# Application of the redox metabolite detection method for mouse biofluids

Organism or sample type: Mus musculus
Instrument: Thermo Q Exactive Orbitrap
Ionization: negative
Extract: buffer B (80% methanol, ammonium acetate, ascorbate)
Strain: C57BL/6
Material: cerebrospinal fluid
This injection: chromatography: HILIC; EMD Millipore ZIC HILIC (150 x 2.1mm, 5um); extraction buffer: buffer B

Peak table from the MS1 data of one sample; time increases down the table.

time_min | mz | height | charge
6.08 | 355.033 | 2.2e4 | -
6.11 | 153.998 | 1.7e5 | -
6.11 | 96.978 | 1.0e5 | -
6.11 | 257.983 | 9.7e4 | -
6.11 | 306.987 | 7.6e4 | -
6.11 | 186.967 | 5.6e4 | -
6.11 | 187.002 | 4.9e4 | -
6.11 | 225.066 | 3.6e4 | -
6.11 | 166.041 | 3.5e4 | -
6.11 | 342.050 | 2.9e4 | -
6.11 | 269.214 | 2.4e4 | -
6.13 | 187.073 | 2.1e5 | -
6.13 | 298.945 | 6.8e4 | -
6.13 | 187.045 | 6.0e4 | -
6.13 | 186.997 | 5.6e4 | -
6.13 | 152.037 | 4.0e4 | -
6.13 | 187.006 | 3.9e4 | -
6.13 | 224.029 | 2.5e4 | -
6.16 | 144.031 | 1.3e5 | -
6.16 | 88.989 | 3.6e4 | -
6.16 | 122.033 | 3.0e4 | -
6.16 | 283.257 | 2.8e4 | -
6.16 | 173.084 | 2.6e4 | -
6.16 | 383.025 | 2.2e4 | -
6.16 | 368.978 | 2.1e4 | -
6.18 | 379.054 | 2.2e5 | 1
6.18 | 148.045 | 5.7e4 | -
6.18 | 209.970 | 4.2e4 | -
6.18 | 187.100 | 3.9e4 | -
6.18 | 122.976 | 3.5e4 | -
6.18 | 159.104 | 2.7e4 | -
6.18 | 107.051 | 2.4e4 | -
6.18 | 331.080 | 2.4e4 | -
6.21 | 95.980 | 1.7e5 | -
6.21 | 168.083 | 1.3e5 | -
6.21 | 154.058 | 1.0e5 | -
6.21 | 106.981 | 9.1e4 | -
6.21 | 146.974 | 7.9e4 | -
6.21 | 92.022 | 5.3e4 | -
6.21 | 190.033 | 3.6e4 | -
